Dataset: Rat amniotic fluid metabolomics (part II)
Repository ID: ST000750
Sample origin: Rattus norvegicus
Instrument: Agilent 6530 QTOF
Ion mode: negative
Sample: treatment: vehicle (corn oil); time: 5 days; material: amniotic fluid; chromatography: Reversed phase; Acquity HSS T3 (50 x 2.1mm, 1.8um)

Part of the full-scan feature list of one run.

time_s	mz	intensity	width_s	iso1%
475	256.954	1.1e3	84	-
476	130.963	1.5e3	30	-
476	245.093	1.0e3	6	-
476	377.136	8.7e2	7	-
476	152.980	8.4e2	11	-
477	197.023	1.1e3	59	-
478	163.039	9.8e2	6	-
479	191.019	8.4e2	29	-
479	163.041	8.2e2	8	-
481	178.975	1.6e3	57	-
481	378.917	1.1e3	148	-
481	157.012	1.0e3	24	-
482	102.957	2.9e3	189	-
485	207.051	9.9e2	12	-
487	230.956	8.7e2	7	-
488	297.037	1.3e3	10	-
488	207.055	9.4e2	8	-
488	297.040	1.2e3	4	-
489	194.983	2.2e3	12	-
489	258.981	1.7e3	10	-
489	361.036	1.5e3	9	-
489	269.010	3.3e3	10	-
490	391.137	1.2e3	6	-
490	113.989	8.9e2	36	-
491	205.012	2.9e3	11	-
491	221.946	1.0e3	30	-
492	269.136	1.5e3	3	-
492	175.960	9.0e2	23	-
493	431.100	8.3e2	5	-
494	161.046	1.1e3	7	-
495	197.022	9.4e2	11	-
497	195.063	9.3e2	4	-
497	146.937	9.1e2	11	-
497	152.979	8.1e2	14	-
498	190.928	1.3e3	111	-
500	372.901	9.6e2	43	-
500	744.373	1.3e3	4	92
501	171.065	1.4e3	9	-
503	178.974	1.5e3	6	-
503	161.046	1.1e3	12	-
503	304.914	1.8e3	30	-
503	235.925	1.1e3	32	-
504	130.962	1.3e3	7	-
504	300.903	9.3e2	9	-
504	129.056	8.6e2	7	-
505	255.233	9.2e2	117	-
507	471.080	3.3e3	4	32
507	549.098	1.8e3	3	-
507	611.068	1.8e3	3	-
507	539.066	1.0e3	3	-
508	465.068	2.5e3	7	-
508	482.113	2.4e3	4	-
508	782.244	3.5e3	9	-
508	844.219	2.1e3	8	-
508	849.229	1.5e3	4	-
508	911.206	1.2e3	3	53
509	385.114	1.4e3	7	-
509	765.199	1.4e3	7	-
509	491.063	1.2e3	3	-
509	459.122	1.1e3	7	-
509	876.154	8.8e2	6	52
509	569.147	2.1e3	7	34
509	739.230	1.2e3	6	78
510	441.122	1.9e3	8	-
510	779.245	1.4e3	7	-
510	509.971	9.5e2	5	-
510	897.822	8.4e2	4	-
510	894.310	3.4e3	5	98
510	445.060	2.2e3	5	30
510	143.086	2.0e3	6	-
510	710.247	1.7e3	5	96
510	347.305	1.5e3	5	-
510	473.006	1.0e3	7	27
510	508.062	9.6e2	6	-
510	547.160	8.3e2	3	49
510	490.056	8.2e2	8	-
511	505.976	2.7e3	5	22
511	831.227	2.0e3	5	69
511	479.107	1.5e3	8	32
511	221.133	1.5e3	5	-
511	755.245	1.4e3	4	44
511	744.243	1.3e3	6	97
511	791.197	1.1e3	6	54
511	383.281	1.1e3	8	-
511	443.103	2.0e3	6	-
511	283.133	1.9e3	6	28
511	471.005	1.3e3	6	-
511	897.319	9.7e2	3	55
511	565.988	9.7e2	7	-
512	435.161	1.4e3	7	-
512	491.063	1.3e3	4	-
512	774.210	1.1e3	7	-
512	833.200	1.1e3	3	-
512	477.095	9.2e2	8	-
513	404.097	3.1e3	10	-
513	467.063	9.9e2	9	-
513	771.216	2.7e3	9	45
513	911.199	1.5e3	4	-
514	533.053	1.5e3	6	-
514	157.085	1.1e3	4	-
514	605.048	1.0e3	5	-
514	466.067	8.9e2	4	-
514	601.036	8.1e2	6	-
514	611.066	1.8e3	5	35
514	549.095	1.7e3	5	31
515	539.066	8.7e2	6	-
515	461.052	8.4e2	4	-
515	679.054	8.2e2	5	30
515	157.087	9.4e2	5	-
517	269.009	1.1e3	8	-
517	178.976	1.6e3	4	-
518	203.023	9.5e2	9	-
518	179.055	8.7e2	6	-
518	170.942	8.2e2	21	-
522	232.915	1.9e3	126	-
522	145.086	1.4e3	6	-
523	178.973	1.6e3	14	-
523	256.954	9.4e2	15	-
523	197.023	1.0e3	14	-
524	179.053	8.1e2	13	-
527	359.126	1.0e3	5	-
527	230.954	8.8e2	28	-
527	136.865	8.6e2	5	-
530	232.917	1.3e3	6	-
531	333.008	1.3e3	17	-
531	215.032	8.7e2	13	-
532	178.976	1.6e3	11	-
535	535.069	9.4e2	5	-
535	717.289	3.2e3	3	45
535	473.096	2.9e3	5	23
535	545.097	2.8e3	5	25
535	785.275	1.9e3	3	48
535	467.081	1.4e3	5	-
535	681.071	8.3e2	5	-
535	393.155	8.2e2	6	-
536	551.109	1.3e3	6	36
536	613.082	1.2e3	5	-
536	443.138	8.6e2	4	-
537	166.924	1.7e3	83	-
537	957.977	9.1e2	9	-
538	178.973	1.4e3	8	-
540	333.005	1.0e3	6	-
541	300.903	1.0e3	25	-
543	283.264	1.0e3	50	-
543	235.924	1.1e3	7	-
543	372.898	1.0e3	6	-
546	372.903	8.9e2	4	-
547	306.925	9.4e2	26	-
548	161.046	1.2e3	47	-
549	235.926	1.5e3	29	-
549	363.182	8.3e2	4	-
550	160.842	8.8e2	21	-
550	238.931	8.4e2	15	-
551	255.234	9.3e2	12	-
553	239.903	8.9e2	23	-
553	152.979	1.0e3	17	-
554	215.032	1.1e3	20	-
554	197.022	1.1e3	31	-
555	365.085	2.6e3	6	21
555	355.056	8.9e2	6	-
555	230.954	9.7e2	8	-
557	136.862	1.0e3	38	-
557	130.962	1.4e3	52	-
558	178.976	1.6e3	28	-
558	159.101	9.5e2	5	-
559	234.914	8.1e2	3	-
560	304.914	2.0e3	112	-
561	411.138	1.8e3	8	-
561	152.978	8.6e2	9	-
562	409.140	2.5e3	8	-
562	419.169	1.6e3	7	24
562	161.044	1.0e3	3	-
563	300.900	8.2e2	8	-
563	345.135	1.6e3	8	-
564	956.974	8.4e2	23	-
564	157.011	9.4e2	15	-
565	158.977	8.7e2	26	-
566	238.931	9.6e2	19	-
568	136.863	9.7e2	95	-
568	207.835	9.0e2	18	-
570	146.938	8.6e2	31	-
570	157.014	8.4e2	8	-
571	170.943	9.6e2	66	-
572	411.138	1.0e3	5	-
573	417.119	2.7e3	5	25
573	419.168	1.1e3	6	-
573	230.955	1.0e3	7	-
577	205.840	8.6e2	12	-
579	152.979	9.6e2	31	-
579	300.903	1.0e3	39	-
579	238.931	8.9e2	9	-
580	316.946	8.7e2	36	-
580	248.961	2.1e3	227	-
581	310.931	2.3e3	96	-
581	178.975	1.7e3	48	-
581	89.025	8.6e2	6	-
581	378.917	1.3e3	142	-
582	372.900	1.0e3	35	-
582	145.930	8.8e2	50	-
583	230.954	9.4e2	9	-
585	372.899	8.6e2	5	-
587	283.266	8.4e2	6	-
587	239.904	9.6e2	56	-
587	238.930	8.2e2	4	-
590	306.927	8.3e2	7	-
594	161.045	1.3e3	38	-
594	207.051	1.1e3	52	-
595	238.930	8.6e2	10	-
596	495.204	1.8e3	8	28
596	487.173	9.6e2	8	-
597	300.901	1.0e3	5	-
597	335.208	8.9e2	5	-
597	325.178	1.3e3	6	-
599	497.334	1.1e3	6	-
599	110.976	1.1e3	80	-
600	982.992	1.0e3	29	-
600	265.851	8.7e2	29	-
600	224.061	8.1e2	23	-
602	152.978	1.1e3	12	-
603	132.868	2.2e3	833	-
605	221.948	1.2e3	7	-
605	230.957	1.1e3	18	-
607	145.087	1.5e3	7	-
609	228.960	8.5e2	26	-
610	158.978	8.4e2	23	-
611	161.045	1.1e3	19	-
613	130.961	1.4e3	43	-
615	146.937	9.0e2	37	-
622	178.973	1.7e3	8	-
622	205.840	1.1e3	17	-
624	261.135	1.7e3	4	-
625	306.924	9.5e2	13	-
626	228.958	8.1e2	18	-
627	256.955	9.8e2	44	-
627	113.081	8.4e2	199	-
628	300.902	1.2e3	45	-
628	175.959	1.1e3	87	-
629	230.957	9.9e2	5	-
630	130.959	1.3e3	9	-
630	234.912	8.8e2	21	-
635	255.067	1.2e3	7	-
635	283.264	9.8e2	39	-
635	265.849	8.5e2	10	-
637	205.838	9.5e2	9	-
638	152.978	9.5e2	21	-
639	130.958	1.4e3	5	-
639	134.866	2.5e3	289	-
640	232.915	1.9e3	56	-
640	317.113	1.3e3	4	-
640	256.953	9.4e2	23	-
642	145.931	9.2e2	17	-
644	363.180	1.2e3	5	-
644	224.060	8.5e2	7	-
645	209.078	2.4e3	6	-
646	207.051	1.1e3	53	-
646	146.936	8.4e2	14	-
648	957.965	9.2e2	12	-
649	215.032	8.4e2	21	-
650	255.821	9.0e2	6	-
650	257.820	8.2e2	17	-
651	219.848	8.6e2	11	-
652	304.916	1.5e3	4	-
654	372.901	1.2e3	70	-
656	230.955	1.1e3	22	-
656	110.974	9.1e2	3	-
656	215.034	9.3e2	16	-
656	197.023	9.0e2	32	-
657	265.851	9.8e2	22	-
659	110.976	1.0e3	3	-
659	170.943	9.8e2	61	-
660	255.233	8.3e2	57	-
661	161.045	1.1e3	37	-
662	265.854	8.8e2	6	-
662	235.925	1.4e3	119	-
662	215.868	8.6e2	40	-
663	207.931	1.6e3	155	-
663	130.960	1.4e3	9	-
666	171.102	3.2e3	7	-
666	317.113	1.0e3	5	-
666	211.097	8.9e2	4	-
667	224.062	1.3e3	42	-
667	145.930	1.1e3	50	-
667	215.033	1.0e3	13	-
668	161.046	1.1e3	33	-
668	179.055	8.1e2	16	-
670	225.063	8.3e2	10	-
671	197.021	9.1e2	23	-
675	207.933	1.4e3	5	-
675	258.088	8.2e2	7	-
677	136.863	8.9e2	11	-
677	170.944	9.1e2	12	-
678	157.014	9.8e2	3	-
679	221.843	9.1e2	18	-
680	146.937	1.1e3	70	-
684	257.818	1.1e3	28	-
686	170.943	8.6e2	28	-
686	283.265	9.7e2	3	-
687	178.972	1.5e3	6	-
688	255.822	9.1e2	28	-
689	215.870	9.2e2	13	-
692	316.947	8.3e2	18	-
692	372.901	1.1e3	37	-
693	238.931	1.1e3	83	-
694	136.864	9.0e2	23	-
694	331.131	1.2e3	6	-
695	213.081	1.7e3	4	-
695	235.924	1.4e3	21	-
696	130.957	1.7e3	22	-
696	207.836	1.1e3	63	-
696	205.839	1.1e3	79	-
698	162.837	9.0e2	11	-
698	306.922	8.4e2	13	-
700	255.822	1.1e3	39	-
700	136.864	8.2e2	5	-
701	130.958	1.5e3	11	-
702	378.918	1.2e3	88	-
703	197.023	8.1e2	20	-
703	256.954	1.0e3	55	-
704	159.102	2.1e3	6	-
705	130.953	1.6e3	5	-
705	207.931	1.5e3	37	-
707	207.050	8.5e2	41	-
709	176.961	8.4e2	5	-
710	238.932	1.1e3	11	-
712	255.113	1.6e3	5	-
712	267.848	8.5e2	50	-
715	347.150	3.2e3	5	28
716	239.903	1.1e3	39	-
717	285.906	8.4e2	6	-
719	136.863	9.7e2	24	-
720	255.232	9.3e2	45	-
720	256.955	9.2e2	24	-
723	205.840	1.3e3	45	-
723	179.055	8.2e2	26	-
724	207.931	1.6e3	57	-
724	170.942	9.9e2	18	-
724	230.956	1.2e3	86	-
726	239.901	9.5e2	5	-
726	207.053	8.1e2	9	-
728	255.113	1.9e3	8	-
728	207.836	1.2e3	37	-
729	130.954	1.7e3	27	-
729	283.263	9.2e2	48	-
729	239.905	8.7e2	2	-
730	331.130	3.3e3	5	18
730	215.869	1.0e3	37	-
730	255.822	9.4e2	30	-
731	300.902	1.2e3	105	-
735	239.903	9.9e2	14	-
736	219.846	1.2e3	78	-
737	146.937	1.1e3	11	-
741	265.851	1.2e3	91	-
741	368.891	8.5e2	11	-
742	161.044	1.1e3	10	-
743	283.059	8.7e2	3	-
743	113.081	8.5e2	35	-
744	197.021	9.0e2	29	-
744	234.912	8.5e2	14	-
744	144.924	8.4e2	16	-
744	256.953	9.4e2	11	-
746	372.902	1.1e3	22	-
747	248.961	2.0e3	6	-
747	257.819	1.0e3	41	-
748	161.046	1.0e3	42	-
749	130.952	2.0e3	10	-
749	144.923	8.5e2	5	-
750	136.863	1.0e3	11	-
751	239.904	1.3e3	33	-
751	316.948	1.0e3	10	-
753	219.848	1.1e3	21	-
754	207.051	8.7e2	59	-
754	130.955	2.0e3	18	-
754	378.918	1.3e3	17	-
755	301.121	9.6e2	4	-
756	136.864	8.1e2	13	-
757	221.842	9.4e2	29	-
758	145.930	1.1e3	89	-
758	217.866	9.0e2	24	-
760	225.066	1.1e3	10	-
761	178.974	1.9e3	110	-
761	316.946	1.0e3	51	-
761	378.917	1.5e3	114	-
761	256.956	9.1e2	16	-
765	235.925	1.5e3	239	-
765	239.128	8.7e2	4	-
766	238.931	9.1e2	55	-
767	304.913	2.1e3	128	-
768	256.953	8.9e2	12	-
768	267.847	1.0e3	12	-
769	173.118	2.7e3	7	-
769	144.924	1.0e3	34	-
769	300.902	1.1e3	27	-
770	239.125	9.3e2	6	-
771	219.846	1.2e3	27	-
772	387.203	1.0e3	6	41
772	238.076	8.5e2	7	-
773	238.932	8.2e2	20	-
774	503.142	1.0e3	13	-
774	501.144	1.0e3	15	-
775	130.954	1.8e3	6	-
